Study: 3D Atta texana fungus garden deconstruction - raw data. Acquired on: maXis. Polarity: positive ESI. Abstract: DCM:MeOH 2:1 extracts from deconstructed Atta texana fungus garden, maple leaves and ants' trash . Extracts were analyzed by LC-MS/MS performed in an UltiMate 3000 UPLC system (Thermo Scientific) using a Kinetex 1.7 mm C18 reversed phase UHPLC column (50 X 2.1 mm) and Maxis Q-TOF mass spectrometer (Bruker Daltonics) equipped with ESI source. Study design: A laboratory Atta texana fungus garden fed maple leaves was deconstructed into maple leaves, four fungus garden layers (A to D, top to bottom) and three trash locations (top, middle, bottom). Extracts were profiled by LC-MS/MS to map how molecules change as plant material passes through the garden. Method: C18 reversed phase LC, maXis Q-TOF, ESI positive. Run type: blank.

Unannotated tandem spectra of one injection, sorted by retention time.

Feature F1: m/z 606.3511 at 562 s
234.9431 : 120; 235.9358 : 41; 236.9326 : 45; 252.9503 : 999;
253.9522 : 120; 254.9481 : 109; 275.9594 : 22; 276.9839 : 92

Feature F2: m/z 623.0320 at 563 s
269.9361 : 46; 287.9478 : 67; 289.9417 : 93; 290.9318 : 52;
311.9492 : 62; 331.9541 : 128; 351.9604 : 82; 373.9628 : 67;
391.9703 : 52; 393.9690 : 277; 395.9635 : 73; 413.9754 : 147;
415.9725 : 119; 455.9876 : 253; 475.9939 : 211; 477.9888 : 376;
478.9908 : 77; 496.0034 : 48; 540.0066 : 999; 541.0074 : 90;
558.0157 : 325; 623.0317 : 955

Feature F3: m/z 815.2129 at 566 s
149.0447 : 88; 167.0554 : 318; 221.0845 : 109; 225.0429 : 235;
239.0947 : 599; 240.0952 : 108; 281.0514 : 107; 285.0094 : 284;
299.0614 : 775; 300.0626 : 189; 301.0597 : 101; 344.9764 : 110;
355.0697 : 999; 356.0704 : 322; 357.0678 : 171; 359.0283 : 324;
360.0289 : 98; 373.0806 : 79; 415.0362 : 187; 416.0373 : 65;
418.9948 : 100; 429.0892 : 70

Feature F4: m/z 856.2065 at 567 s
167.0555 : 35; 223.0636 : 58; 225.0476 : 35; 285.0111 : 63;
286.0088 : 36; 287.0062 : 47; 299.0621 : 117; 300.0618 : 61;
301.0589 : 91; 355.0691 : 184; 356.0700 : 165; 357.0683 : 247;
358.0680 : 96; 359.0280 : 95; 360.0282 : 69; 361.0266 : 93;
371.1024 : 52; 372.1012 : 42; 373.0972 : 81; 430.0885 : 39;
431.0875 : 66; 856.2065 : 999

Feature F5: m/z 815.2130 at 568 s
149.0456 : 89; 167.0550 : 455; 221.0851 : 91; 225.0429 : 273;
239.0949 : 791; 240.0961 : 140; 281.0529 : 120; 285.0099 : 380;
299.0618 : 946; 300.0628 : 244; 301.0591 : 138; 303.0219 : 89;
344.9768 : 150; 355.0692 : 999; 356.0711 : 350; 357.0678 : 197;
359.0283 : 427; 360.0280 : 122; 373.0807 : 96; 415.0360 : 225;
416.0362 : 93; 418.9964 : 135

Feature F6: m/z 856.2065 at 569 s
167.0536 : 79; 223.0639 : 80; 224.0664 : 75; 225.0431 : 91;
285.0102 : 138; 299.0626 : 169; 300.0631 : 139; 301.0599 : 183;
355.0688 : 326; 356.0727 : 276; 357.0680 : 416; 358.0718 : 134;
359.0287 : 143; 360.0253 : 122; 361.0298 : 120; 362.0321 : 69;
371.1037 : 77; 372.1016 : 73; 373.0960 : 127; 430.0908 : 78;
432.0830 : 72; 856.2054 : 999

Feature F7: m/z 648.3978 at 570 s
234.9401 : 179; 235.9418 : 35; 236.9406 : 29; 252.9505 : 999;
253.9504 : 131; 254.9464 : 91; 276.9844 : 57; 291.0008 : 34;
309.0129 : 33; 333.0527 : 29

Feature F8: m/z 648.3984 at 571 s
234.9390 : 186; 235.9383 : 26; 236.9428 : 26; 252.9501 : 999;
253.9499 : 167; 254.9494 : 115; 257.9534 : 24; 290.9975 : 21;
294.9974 : 28; 309.0148 : 41

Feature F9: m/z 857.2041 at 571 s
149.0454 : 42; 167.0558 : 66; 223.0751 : 40; 225.0477 : 40;
285.0077 : 53; 299.0595 : 44; 301.0602 : 77; 355.0686 : 72;
356.0802 : 41; 357.0612 : 113; 358.0656 : 85; 359.0385 : 71;
360.0312 : 85; 361.0295 : 114; 362.0236 : 59; 375.0848 : 57;
431.0937 : 59; 432.0936 : 76; 535.9624 : 50; 610.9792 : 40;
855.2102 : 933; 857.1993 : 999

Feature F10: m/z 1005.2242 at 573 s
223.0664 : 191; 224.0604 : 89; 225.0437 : 76; 299.0607 : 375;
300.0619 : 181; 301.0638 : 120; 355.0703 : 450; 356.0683 : 222;
357.0684 : 264; 358.0615 : 85; 359.0304 : 128; 360.0282 : 111;
371.1039 : 117; 372.1009 : 139; 373.0938 : 180; 374.0911 : 75;
429.0898 : 161; 430.0915 : 127; 431.0920 : 181; 432.0904 : 78;
1003.2419 : 260; 1005.2241 : 999

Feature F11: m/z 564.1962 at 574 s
135.0898 : 84; 167.0542 : 186; 168.0638 : 125; 169.0549 : 108;
209.0814 : 77; 223.0648 : 92; 239.0848 : 96; 281.0497 : 77;
281.2963 : 81; 282.2643 : 138; 283.0534 : 84; 283.2835 : 237;
297.1116 : 102; 299.0629 : 999; 299.3076 : 182; 300.0688 : 84;
310.3077 : 424; 311.3271 : 81; 335.1595 : 92; 344.9787 : 483;
361.0251 : 77; 415.0368 : 102

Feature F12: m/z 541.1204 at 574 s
149.0456 : 9; 150.0437 : 7; 167.0561 : 35; 168.0587 : 6;
169.0556 : 16; 225.0441 : 13; 239.0930 : 14; 240.0943 : 6;
241.0934 : 9; 283.0475 : 17; 299.0632 : 62; 300.0614 : 48;
301.0590 : 90; 302.0602 : 27; 303.0563 : 7; 344.9769 : 11;
345.9777 : 13; 346.9728 : 21; 347.9774 : 9; 361.0249 : 11;
417.0318 : 15; 541.1203 : 999

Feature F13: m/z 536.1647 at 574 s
149.0450 : 102; 167.0553 : 386; 168.0560 : 55; 221.0840 : 28;
223.0632 : 55; 225.0431 : 91; 239.0944 : 135; 281.0509 : 137;
282.0520 : 33; 283.0327 : 48; 299.0616 : 999; 300.0628 : 238;
301.0587 : 128; 326.9669 : 34; 344.9761 : 193; 345.9761 : 42;
346.9751 : 28; 359.0289 : 108; 360.0277 : 35; 415.0362 : 128;
416.0369 : 51; 417.0361 : 35

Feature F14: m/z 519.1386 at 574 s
147.0647 : 31; 149.0452 : 110; 167.0555 : 428; 168.0569 : 47;
169.0525 : 36; 223.0632 : 32; 225.0426 : 142; 239.0947 : 116;
281.0513 : 127; 282.0503 : 37; 283.0306 : 111; 299.0619 : 999;
300.0617 : 241; 301.0590 : 110; 302.0593 : 29; 326.9634 : 43;
344.9764 : 238; 345.9780 : 60; 346.9752 : 35; 359.0271 : 64;
360.0291 : 29; 415.0391 : 46

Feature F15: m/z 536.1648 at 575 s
147.0654 : 27; 149.0448 : 107; 167.0555 : 376; 168.0567 : 57;
223.0639 : 63; 225.0436 : 90; 239.0947 : 128; 281.0514 : 128;
282.0531 : 32; 283.0329 : 45; 299.0618 : 999; 300.0625 : 246;
301.0605 : 121; 326.9653 : 38; 344.9769 : 215; 345.9781 : 56;
346.9771 : 36; 359.0291 : 103; 360.0294 : 35; 415.0375 : 126;
416.0367 : 47; 417.0337 : 25

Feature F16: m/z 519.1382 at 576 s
147.0634 : 35; 149.0434 : 116; 167.0552 : 400; 168.0573 : 59;
223.0630 : 45; 225.0428 : 118; 226.0415 : 30; 239.0948 : 117;
281.0498 : 129; 282.0536 : 41; 283.0308 : 90; 299.0610 : 999;
300.0609 : 266; 301.0594 : 104; 326.9640 : 34; 327.9655 : 21;
344.9765 : 255; 345.9767 : 59; 346.9731 : 36; 359.0307 : 71;
360.0312 : 22; 415.0352 : 42

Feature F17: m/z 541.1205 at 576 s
149.0453 : 10; 167.0557 : 59; 168.0587 : 12; 169.0548 : 20;
227.0436 : 9; 239.0954 : 18; 241.0925 : 18; 281.0545 : 10;
283.0494 : 12; 285.0298 : 9; 299.0627 : 60; 300.0630 : 53;
301.0593 : 105; 302.0607 : 35; 303.0556 : 9; 344.9774 : 8;
345.9805 : 10; 346.9740 : 27; 347.9774 : 15; 361.0276 : 15;
417.0349 : 15; 541.1208 : 999

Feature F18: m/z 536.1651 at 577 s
149.0450 : 94; 167.0558 : 367; 168.0551 : 43; 223.0636 : 76;
225.0433 : 104; 239.0946 : 111; 240.0947 : 26; 281.0504 : 128;
282.0532 : 33; 283.0340 : 42; 299.0618 : 999; 300.0615 : 243;
301.0600 : 127; 326.9654 : 39; 344.9769 : 188; 345.9759 : 55;
346.9741 : 35; 359.0286 : 113; 360.0307 : 28; 415.0365 : 136;
416.0365 : 46; 417.0333 : 24

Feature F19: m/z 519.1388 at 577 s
147.0670 : 35; 149.0444 : 129; 167.0552 : 398; 168.0543 : 67;
225.0428 : 138; 226.0445 : 37; 239.0951 : 114; 240.0953 : 31;
266.9962 : 29; 281.0512 : 144; 283.0300 : 84; 285.0099 : 32;
299.0616 : 999; 300.0627 : 262; 301.0563 : 105; 302.0601 : 30;
326.9665 : 50; 344.9770 : 227; 345.9777 : 52; 346.9751 : 43;
359.0287 : 71; 415.0372 : 81

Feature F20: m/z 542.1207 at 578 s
149.0460 : 23; 149.0649 : 13; 167.0557 : 111; 168.0561 : 25;
169.0532 : 59; 239.0993 : 16; 241.0897 : 15; 283.0418 : 18;
286.0211 : 12; 287.0248 : 13; 299.0605 : 32; 300.0629 : 80;
301.0602 : 117; 302.0608 : 90; 303.0565 : 45; 304.0530 : 12;
305.0199 : 12; 345.9720 : 13; 346.9731 : 44; 347.9768 : 21;
419.0335 : 11; 542.1220 : 999

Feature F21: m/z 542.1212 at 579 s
149.0413 : 25; 150.0480 : 24; 151.0451 : 37; 167.0569 : 51;
168.0541 : 31; 227.0361 : 19; 282.0525 : 27; 284.0369 : 26;
286.0560 : 18; 299.0603 : 57; 300.0695 : 47; 301.0592 : 150;
302.0616 : 54; 303.0574 : 56; 347.9832 : 28; 348.9730 : 16;
362.0294 : 29; 363.0229 : 17; 417.0382 : 23; 418.0365 : 34;
419.0270 : 18; 542.1229 : 999

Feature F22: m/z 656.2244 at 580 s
181.0720 : 44; 225.0479 : 24; 237.0782 : 999; 238.0807 : 248;
239.0793 : 100; 311.0972 : 62

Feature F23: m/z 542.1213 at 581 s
167.0572 : 87; 168.0530 : 72; 169.0555 : 125; 181.0900 : 30;
223.0647 : 36; 226.0451 : 44; 227.0250 : 28; 239.0950 : 32;
241.0867 : 31; 257.2773 : 30; 268.9997 : 27; 283.0602 : 52;
285.0315 : 43; 299.0605 : 53; 300.0583 : 79; 301.0670 : 97;
302.0598 : 135; 345.9745 : 32; 346.9749 : 60; 361.0229 : 37;
363.0320 : 37; 542.1221 : 999

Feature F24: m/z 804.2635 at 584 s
135.0218 : 161; 167.0546 : 717; 168.0613 : 113; 221.0852 : 101;
222.0853 : 145; 225.0420 : 284; 227.0420 : 91; 239.0970 : 999;
240.0945 : 159; 285.0027 : 111; 299.0640 : 227; 300.0609 : 104;
355.0670 : 266; 356.0679 : 117; 359.0301 : 284; 418.9953 : 146;
420.9859 : 89; 429.0900 : 111; 474.9990 : 207; 476.0065 : 136;
478.9606 : 157; 563.0676 : 159

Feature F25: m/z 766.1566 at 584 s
223.0629 : 149; 224.0640 : 85; 225.0552 : 106; 226.0495 : 49;
227.0447 : 56; 285.0112 : 73; 287.0101 : 63; 299.0621 : 200;
300.0626 : 173; 301.0610 : 163; 302.0598 : 53; 355.0702 : 173;
356.0702 : 144; 357.0669 : 179; 358.0683 : 103; 359.0296 : 42;
359.0628 : 42; 360.0263 : 43; 361.0262 : 50; 371.1002 : 45;
373.0938 : 66; 766.1570 : 999

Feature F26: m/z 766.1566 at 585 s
223.0651 : 237; 224.0643 : 176; 225.0538 : 169; 226.0419 : 50;
287.0030 : 99; 297.0808 : 63; 299.0630 : 310; 300.0649 : 197;
301.0620 : 168; 355.0693 : 226; 356.0703 : 86; 357.0705 : 276;
358.0711 : 77; 361.0292 : 59; 371.1021 : 59; 373.0947 : 54;
429.0910 : 53; 431.0843 : 69; 705.1818 : 84; 706.1937 : 73;
707.1920 : 80; 766.1572 : 999

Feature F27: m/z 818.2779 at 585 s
132.1021 : 589; 167.0578 : 409; 181.0700 : 201; 225.0485 : 230;
237.0788 : 999; 238.0842 : 253; 239.0890 : 304; 281.0509 : 327;
285.0116 : 311; 299.0600 : 888; 344.9789 : 189; 355.0693 : 980;
356.0725 : 186; 357.0712 : 244; 359.0276 : 627; 360.0208 : 205;
371.1005 : 369; 373.0826 : 180; 429.0808 : 422; 431.0867 : 200;
467.1074 : 184; 541.1217 : 470

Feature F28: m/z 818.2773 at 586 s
167.0549 : 230; 184.0699 : 177; 223.0599 : 177; 225.0397 : 225;
237.0778 : 999; 238.0801 : 265; 239.0739 : 226; 281.0512 : 186;
285.0124 : 189; 299.0611 : 967; 300.0597 : 233; 355.0714 : 820;
356.0699 : 373; 357.0653 : 196; 359.0298 : 417; 360.0365 : 186;
371.1023 : 414; 372.0990 : 178; 373.0784 : 308; 429.0864 : 267;
467.1088 : 177; 541.1213 : 317

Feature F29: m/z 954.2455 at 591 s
167.0564 : 999; 239.0943 : 936; 299.0616 : 422; 355.0721 : 407;
541.1194 : 617; 542.1236 : 374; 594.9351 : 529; 608.9897 : 989;
609.9891 : 566; 610.9850 : 410; 683.0102 : 378; 684.0071 : 330;
713.0538 : 641; 714.0593 : 391; 715.0587 : 325; 729.0860 : 491;
801.1246 : 645; 802.1276 : 540; 803.1261 : 494; 819.1322 : 535;
820.1392 : 461; 821.1339 : 430

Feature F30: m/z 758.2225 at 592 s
167.0555 : 377; 221.0844 : 102; 225.0439 : 329; 239.0959 : 502;
281.0513 : 161; 285.0117 : 95; 299.0612 : 999; 300.0612 : 247;
301.0602 : 146; 341.0244 : 99; 344.9776 : 108; 355.0681 : 282;
356.0717 : 114; 359.0300 : 621; 360.0295 : 232; 361.0285 : 84;
415.0388 : 261; 416.0406 : 90; 429.0889 : 244; 430.0913 : 72;
503.1092 : 112; 504.1089 : 96

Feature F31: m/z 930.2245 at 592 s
167.0553 : 62; 223.0643 : 78; 285.0107 : 67; 299.0623 : 159;
300.0638 : 74; 301.0613 : 93; 355.0703 : 304; 356.0710 : 248;
357.0690 : 312; 358.0686 : 119; 359.0294 : 140; 360.0299 : 102;
361.0280 : 131; 371.1021 : 104; 372.1029 : 86; 373.0993 : 122;
429.0904 : 81; 430.0906 : 83; 431.0876 : 131; 432.0882 : 52;
447.1194 : 55; 930.2264 : 999

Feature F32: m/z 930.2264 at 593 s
167.0556 : 36; 223.0636 : 67; 285.0101 : 49; 299.0634 : 97;
300.0631 : 61; 301.0605 : 62; 355.0704 : 226; 356.0712 : 172;
357.0684 : 220; 358.0687 : 83; 359.0297 : 96; 360.0298 : 70;
361.0269 : 89; 371.1020 : 86; 372.1021 : 62; 373.0981 : 85;
429.0880 : 51; 430.0901 : 55; 431.0877 : 79; 432.0868 : 41;
447.1169 : 35; 930.2253 : 999

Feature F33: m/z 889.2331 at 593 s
167.0561 : 452; 221.0840 : 105; 225.0431 : 417; 239.0949 : 808;
240.0965 : 191; 281.0520 : 114; 285.0102 : 269; 299.0618 : 789;
300.0635 : 184; 301.0598 : 113; 341.0167 : 153; 355.0704 : 888;
356.0693 : 298; 357.0678 : 163; 359.0287 : 999; 360.0291 : 326;
361.0264 : 187; 373.0792 : 100; 415.0378 : 123; 418.9941 : 113;
429.0893 : 524; 430.0900 : 183

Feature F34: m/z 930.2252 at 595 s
167.0549 : 72; 223.0651 : 75; 225.0566 : 59; 285.0113 : 59;
287.0062 : 55; 299.0633 : 179; 300.0641 : 98; 301.0617 : 74;
355.0708 : 314; 356.0706 : 175; 357.0670 : 296; 358.0679 : 103;
359.0262 : 119; 360.0293 : 114; 361.0256 : 127; 362.0243 : 53;
371.1003 : 85; 372.0987 : 110; 373.0990 : 69; 429.0885 : 77;
431.0868 : 111; 930.2250 : 999

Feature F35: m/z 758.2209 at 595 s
149.0446 : 100; 167.0554 : 357; 225.0429 : 277; 239.0949 : 428;
240.0957 : 83; 281.0513 : 137; 285.0096 : 79; 299.0619 : 999;
300.0628 : 257; 301.0608 : 143; 341.0179 : 81; 344.9762 : 104;
355.0695 : 300; 356.0696 : 93; 359.0282 : 632; 360.0297 : 173;
361.0263 : 96; 415.0364 : 285; 416.0376 : 115; 429.0885 : 188;
430.0897 : 75; 503.1070 : 125

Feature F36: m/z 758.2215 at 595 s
149.0444 : 84; 167.0553 : 410; 221.0839 : 81; 225.0428 : 278;
239.0946 : 413; 240.0958 : 102; 281.0507 : 159; 285.0101 : 89;
299.0618 : 999; 300.0624 : 241; 301.0594 : 142; 344.9763 : 128;
355.0698 : 301; 356.0704 : 77; 359.0283 : 553; 360.0285 : 159;
361.0275 : 104; 415.0353 : 270; 416.0375 : 93; 429.0880 : 198;
430.0891 : 83; 503.1063 : 144

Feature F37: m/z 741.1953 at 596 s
167.0558 : 539; 168.0598 : 73; 225.0403 : 199; 239.0960 : 393;
240.0952 : 87; 281.0507 : 164; 283.0316 : 72; 285.0089 : 142;
299.0607 : 999; 300.0641 : 346; 301.0595 : 157; 341.0168 : 126;
344.9754 : 245; 345.9768 : 71; 355.0699 : 292; 359.0314 : 582;
360.0295 : 209; 361.0317 : 95; 415.0370 : 217; 417.0351 : 73;
429.0879 : 122; 503.1082 : 68

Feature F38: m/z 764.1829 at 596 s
167.0556 : 644; 169.0529 : 231; 225.0433 : 389; 226.0432 : 204;
227.0426 : 296; 239.0956 : 704; 240.0949 : 231; 241.0924 : 339;
299.0612 : 999; 300.0608 : 618; 301.0607 : 922; 302.0597 : 319;
355.0713 : 223; 356.0696 : 262; 357.0677 : 374; 359.0287 : 377;
360.0283 : 408; 361.0269 : 709; 362.0281 : 232; 417.0333 : 336;
431.0842 : 251; 764.1777 : 506

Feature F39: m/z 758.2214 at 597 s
149.0452 : 106; 167.0556 : 406; 221.0849 : 74; 225.0430 : 286;
239.0952 : 414; 240.0952 : 78; 281.0513 : 136; 285.0105 : 88;
299.0618 : 999; 300.0622 : 234; 301.0599 : 129; 341.0180 : 77;
344.9769 : 123; 355.0699 : 272; 356.0712 : 84; 359.0287 : 558;
360.0288 : 171; 361.0263 : 104; 415.0357 : 290; 416.0367 : 99;
429.0887 : 162; 503.1068 : 90

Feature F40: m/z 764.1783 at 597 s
167.0555 : 852; 168.0563 : 215; 169.0521 : 212; 225.0423 : 410;
227.0390 : 233; 239.0963 : 616; 240.0969 : 334; 241.0926 : 359;
299.0610 : 999; 300.0632 : 799; 301.0597 : 967; 302.0616 : 343;
357.0682 : 263; 359.0266 : 445; 360.0286 : 378; 361.0277 : 638;
362.0259 : 298; 363.0241 : 236; 416.0374 : 225; 417.0365 : 250;
431.0849 : 212; 764.1786 : 421

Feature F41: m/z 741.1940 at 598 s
149.0461 : 145; 167.0568 : 706; 194.9992 : 76; 223.0641 : 82;
225.0438 : 315; 227.0312 : 81; 239.0941 : 424; 267.0011 : 85;
281.0515 : 234; 285.0098 : 117; 299.0614 : 999; 300.0624 : 289;
301.0583 : 86; 344.9805 : 166; 355.0691 : 108; 359.0262 : 517;
360.0338 : 137; 361.0270 : 94; 415.0378 : 171; 416.0381 : 75;
417.0303 : 80; 429.0905 : 80

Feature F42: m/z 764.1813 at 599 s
167.0554 : 494; 168.0566 : 175; 225.0423 : 313; 226.0465 : 186;
239.0944 : 421; 240.0958 : 263; 241.0926 : 256; 299.0623 : 999;
300.0620 : 545; 301.0598 : 689; 302.0594 : 257; 346.9740 : 165;
357.0681 : 257; 359.0289 : 293; 360.0316 : 273; 361.0266 : 446;
362.0275 : 180; 415.0360 : 182; 417.0317 : 237; 418.0341 : 173;
505.1092 : 165; 764.1763 : 283

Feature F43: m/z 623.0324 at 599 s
125.9883 : 67; 191.9570 : 62; 290.9229 : 98; 329.9615 : 70;
331.9499 : 149; 351.9517 : 99; 353.9495 : 65; 354.9456 : 60;
393.9745 : 282; 413.9773 : 194; 415.9763 : 116; 416.9520 : 73;
455.9931 : 150; 457.9835 : 108; 475.9931 : 257; 477.9944 : 400;
540.0044 : 999; 541.0137 : 166; 558.0181 : 217; 559.0345 : 72;
602.0255 : 69; 623.0327 : 682

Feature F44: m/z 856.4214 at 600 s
372.8835 : 999; 373.8808 : 288; 374.8823 : 240; 390.8944 : 675;
391.8929 : 159; 392.8917 : 139; 396.9157 : 513; 398.9171 : 136;
399.9205 : 97; 414.9290 : 852; 415.9333 : 196; 416.9301 : 201;
417.9232 : 79; 432.9473 : 150; 438.9662 : 390; 440.9622 : 76;
456.9811 : 404; 457.9802 : 104; 458.9698 : 81; 481.0092 : 165;
499.0214 : 79; 500.0240 : 111

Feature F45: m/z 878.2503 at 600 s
149.0405 : 130; 167.0586 : 213; 168.0535 : 127; 239.0934 : 999;
240.1004 : 116; 299.0589 : 364; 300.0666 : 154; 301.0636 : 140;
355.0720 : 139; 356.0700 : 150; 415.0312 : 172; 418.9954 : 111;
460.9530 : 130; 475.0105 : 234; 478.9578 : 170; 549.0193 : 228;
550.0212 : 140; 594.9380 : 179; 637.1001 : 125; 638.0939 : 120;
639.1011 : 166; 668.9554 : 126

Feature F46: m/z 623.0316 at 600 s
97.1043 : 66; 227.9893 : 95; 247.9320 : 71; 287.9473 : 82;
289.9397 : 110; 290.9264 : 68; 291.9381 : 112; 331.9465 : 87;
351.9651 : 119; 373.9855 : 68; 393.9717 : 301; 411.9837 : 81;
413.9802 : 216; 415.9692 : 192; 455.9824 : 228; 457.9790 : 80;
475.9912 : 218; 477.9909 : 523; 540.0065 : 973; 541.0054 : 219;
558.0234 : 211; 623.0300 : 999

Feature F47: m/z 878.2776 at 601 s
149.0461 : 225; 167.0564 : 852; 221.0839 : 263; 225.0447 : 221;
239.0955 : 999; 240.1010 : 155; 299.0651 : 506; 344.9742 : 138;
355.0722 : 190; 359.0265 : 292; 415.0401 : 273; 416.0348 : 166;
429.0930 : 141; 460.9468 : 285; 475.0045 : 270; 478.9616 : 412;
479.9588 : 193; 480.9575 : 201; 549.0234 : 242; 563.0778 : 150;
637.1000 : 270; 638.0894 : 241

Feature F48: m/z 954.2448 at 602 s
149.0429 : 248; 167.0559 : 999; 225.0429 : 245; 239.0945 : 822;
299.0584 : 215; 300.0640 : 191; 355.0646 : 154; 415.0373 : 136;
418.9966 : 124; 478.9611 : 150; 479.9689 : 138; 594.9395 : 327;
595.9442 : 211; 596.9296 : 196; 608.9958 : 230; 609.9978 : 132;
610.9844 : 133; 668.9704 : 137; 683.0103 : 327; 684.0113 : 166;
685.0071 : 291; 771.0775 : 129

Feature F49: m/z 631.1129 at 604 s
309.2718 : 45; 631.1122 : 999

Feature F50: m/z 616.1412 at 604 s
167.0547 : 404; 169.0523 : 250; 239.0936 : 568; 240.0957 : 362;
241.0922 : 561; 242.0932 : 264; 285.0093 : 258; 286.0100 : 362;
287.0070 : 539; 288.0057 : 238; 299.0617 : 270; 300.0625 : 372;
301.0605 : 670; 302.0591 : 280; 355.0691 : 280; 356.0698 : 493;
357.0677 : 999; 358.0681 : 805; 359.0655 : 345; 420.9945 : 267;
421.9944 : 238; 616.1396 : 917

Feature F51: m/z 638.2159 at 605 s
149.0409 : 165; 167.0527 : 337; 169.0501 : 130; 221.0789 : 229;
239.0935 : 492; 240.0884 : 121; 241.0951 : 145; 266.9960 : 214;
281.0505 : 142; 285.0058 : 719; 286.0106 : 198; 299.0595 : 600;
300.0622 : 212; 301.0661 : 196; 303.0220 : 232; 309.3226 : 157;
310.3127 : 114; 355.0708 : 999; 356.0761 : 208; 357.0692 : 163;
418.9932 : 293; 638.2089 : 173

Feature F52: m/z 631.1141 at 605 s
279.1190 : 35; 631.1144 : 999

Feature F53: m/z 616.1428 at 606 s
167.0559 : 379; 239.0947 : 501; 240.0966 : 414; 241.0933 : 455;
242.0934 : 226; 285.0105 : 248; 286.0097 : 303; 287.0091 : 515;
288.0082 : 236; 299.0623 : 323; 300.0627 : 383; 301.0594 : 566;
302.0588 : 294; 305.0183 : 183; 355.0703 : 258; 356.0710 : 568;
357.0672 : 927; 358.0684 : 918; 359.0647 : 346; 420.9948 : 210;
421.9936 : 245; 616.1389 : 999

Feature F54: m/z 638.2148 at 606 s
167.0549 : 629; 221.0941 : 108; 222.0872 : 101; 239.0968 : 779;
240.0925 : 118; 241.0905 : 112; 281.0492 : 108; 285.0102 : 911;
286.0090 : 325; 299.0619 : 429; 300.0552 : 199; 303.0212 : 177;
310.3108 : 164; 311.3124 : 109; 355.0698 : 999; 356.0631 : 348;
357.0725 : 248; 374.0788 : 132; 400.9859 : 119; 415.0335 : 165;
418.9954 : 307; 638.2092 : 270

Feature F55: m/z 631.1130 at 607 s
176.0584 : 32; 493.6682 : 33; 631.1131 : 999

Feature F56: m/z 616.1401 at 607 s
167.0556 : 376; 169.0524 : 199; 239.0948 : 523; 240.0961 : 396;
241.0938 : 540; 242.0935 : 189; 285.0105 : 256; 286.0110 : 346;
287.0080 : 538; 288.0074 : 257; 299.0623 : 283; 300.0626 : 317;
301.0598 : 523; 302.0604 : 286; 355.0712 : 230; 356.0695 : 495;
357.0682 : 999; 358.0684 : 639; 359.0657 : 401; 420.9914 : 243;
421.9959 : 220; 616.1390 : 882

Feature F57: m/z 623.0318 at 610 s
168.0021 : 64; 226.9888 : 64; 237.0771 : 270; 239.0865 : 75;
269.9344 : 64; 289.9387 : 100; 291.9435 : 69; 292.9230 : 71;
331.9589 : 114; 351.9625 : 112; 393.9698 : 293; 415.9680 : 213;
455.9916 : 112; 457.9885 : 107; 475.9987 : 137; 477.9933 : 506;
479.0067 : 70; 540.0011 : 761; 541.0038 : 138; 558.0168 : 237;
602.0326 : 64; 623.0312 : 999

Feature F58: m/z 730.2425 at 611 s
181.0739 : 24; 237.0789 : 999; 238.0790 : 226; 239.0777 : 118;
311.0970 : 63

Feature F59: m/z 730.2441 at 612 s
167.0550 : 22; 181.0688 : 23; 223.0667 : 24; 237.0794 : 999;
238.0797 : 204; 239.0767 : 103; 299.0626 : 22; 311.0993 : 50

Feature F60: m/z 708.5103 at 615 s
383.1414 : 33; 439.2049 : 221; 440.2053 : 51; 495.2641 : 845;
496.2653 : 233; 497.2656 : 34; 551.3268 : 999; 552.3314 : 329;
553.3412 : 79; 607.3894 : 847; 608.3914 : 336; 609.3991 : 59;
610.3793 : 24; 663.4505 : 466; 664.4547 : 200; 665.4572 : 54
